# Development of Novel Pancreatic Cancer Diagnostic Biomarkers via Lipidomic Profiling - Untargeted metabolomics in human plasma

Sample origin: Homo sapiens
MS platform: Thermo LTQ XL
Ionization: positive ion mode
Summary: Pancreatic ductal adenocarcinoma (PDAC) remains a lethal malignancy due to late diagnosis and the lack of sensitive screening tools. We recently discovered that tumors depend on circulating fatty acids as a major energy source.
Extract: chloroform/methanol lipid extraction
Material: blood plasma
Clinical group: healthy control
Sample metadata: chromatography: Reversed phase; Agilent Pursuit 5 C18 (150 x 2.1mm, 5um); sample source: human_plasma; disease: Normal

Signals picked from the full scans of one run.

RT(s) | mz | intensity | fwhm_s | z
478 | 759.634 | 4.2e5 | 6 | -
482 | 788.613 | 4.8e5 | 10 | -
482 | 83.046 | 4.1e5 | 23 | -
482 | 157.061 | 2.0e5 | 3 | -
491 | 270.314 | 4.3e6 | 16 | -
491 | 811.666 | 4.5e5 | 10 | -
492 | 271.317 | 8.2e5 | 16 | -
502 | 288.315 | 4.5e5 | 21 | -
502 | 205.085 | 3.2e5 | 9 | -
503 | 149.022 | 4.2e5 | 29 | -
503 | 286.309 | 2.4e7 | 36 | 1
509 | 115.014 | 3.0e5 | 9 | -
516 | 83.046 | 5.2e5 | 10 | -
516 | 259.281 | 3.9e5 | 9 | -
517 | 647.456 | 6.2e5 | 9 | -
520 | 122.125 | 4.9e5 | 25 | -
524 | 508.543 | 3.9e6 | 9 | 1
530 | 205.085 | 3.5e5 | 8 | -
531 | 258.278 | 2.5e6 | 46 | -
531 | 301.139 | 2.3e6 | 41 | -
532 | 149.022 | 4.3e5 | 13 | -
532 | 391.282 | 3.2e5 | 3 | -
534 | 259.281 | 4.0e5 | 13 | -
536 | 302.143 | 3.8e5 | 15 | -
541 | 463.445 | 6.6e6 | 9 | 1
545 | 787.664 | 2.8e5 | 6 | -
545 | 813.682 | 4.7e5 | 11 | 1
554 | 259.281 | 3.5e5 | 10 | -
566 | 122.125 | 4.5e5 | 131 | -
572 | 369.350 | 4.5e5 | 35 | -
580 | 258.278 | 2.6e6 | 89 | -
583 | 135.101 | 3.7e5 | 65 | -
591 | 115.014 | 2.9e5 | 8 | -
597 | 391.282 | 3.4e5 | 41 | -
598 | 259.281 | 4.9e5 | 39 | -
601 | 391.283 | 3.5e5 | 5 | -
605 | 536.574 | 1.6e6 | 13 | 1
607 | 205.085 | 3.8e5 | 84 | -
609 | 135.101 | 3.9e5 | 52 | -
615 | 494.527 | 4.1e5 | 4 | -
619 | 391.282 | 3.8e5 | 20 | -
623 | 259.281 | 4.4e5 | 25 | -
681 | 122.125 | 3.8e5 | 16 | -
682 | 158.963 | 3.8e5 | 32 | -
682 | 205.085 | 3.7e5 | 49 | -
682 | 157.082 | 7.2e5 | 152 | -
687 | 391.282 | 3.8e5 | 75 | -
688 | 205.085 | 3.4e5 | 8 | -
693 | 158.963 | 3.3e5 | 4 | -
706 | 100.998 | 3.1e5 | 4 | -
710 | 157.061 | 3.3e5 | 4 | -
713 | 122.125 | 3.6e5 | 4 | -
716 | 205.085 | 3.4e5 | 8 | -
719 | 157.079 | 7.1e5 | 3 | -
721 | 309.202 | 4.3e5 | 299 | -
721 | 413.264 | 4.1e5 | 76 | -
721 | 391.282 | 3.4e5 | 13 | -
721 | 281.171 | 2.1e6 | 501 | -
722 | 157.082 | 7.8e5 | 9 | -
724 | 522.559 | 4.6e5 | 8 | -
726 | 158.963 | 4.6e5 | 65 | -
730 | 209.051 | 7.9e5 | 375 | -
731 | 83.046 | 9.2e5 | 33 | -
733 | 185.092 | 1.3e6 | 450 | -
733 | 157.061 | 3.6e5 | 10 | -
742 | 157.067 | 3.6e5 | 4 | -
743 | 100.998 | 3.6e5 | 56 | -
746 | 413.264 | 4.1e5 | 34 | -
748 | 205.085 | 2.9e5 | 3 | -
751 | 143.045 | 9.8e5 | 450 | -
751 | 157.067 | 3.9e5 | 27 | -
751 | 391.282 | 3.4e5 | 15 | -
755 | 205.085 | 3.0e5 | 3 | -
761 | 115.014 | 5.2e5 | 418 | -
762 | 122.125 | 3.2e5 | 8 | -
763 | 369.349 | 7.4e5 | 25 | -
765 | 687.566 | 2.9e5 | 4 | -
767 | 367.334 | 1.3e6 | 18 | 1
770 | 205.085 | 3.0e5 | 4 | -
777 | 157.067 | 3.1e5 | 6 | -
781 | 157.061 | 3.0e5 | 5 | -
785 | 158.963 | 3.5e5 | 37 | -
790 | 135.101 | 3.2e5 | 10 | -
792 | 205.085 | 3.7e5 | 31 | -
801 | 533.524 | 2.2e6 | 14 | 1
808 | 369.350 | 3.7e5 | 2 | -
814 | 149.022 | 5.7e5 | 480 | -
821 | 100.998 | 2.9e5 | 3 | -
821 | 157.061 | 2.9e5 | 5 | -
835 | 157.081 | 7.6e5 | 113 | -
836 | 391.282 | 4.3e5 | 260 | -
843 | 438.502 | 7.1e5 | 23 | -
850 | 157.080 | 6.9e5 | 12 | -
860 | 369.350 | 5.7e5 | 35 | -
866 | 135.101 | 2.9e5 | 6 | -
875 | 302.143 | 6.8e5 | 308 | -
878 | 100.998 | 3.1e5 | 6 | -
880 | 157.061 | 3.5e5 | 19 | -
887 | 122.125 | 3.8e5 | 4 | -
888 | 226.950 | 6.5e5 | 162 | -
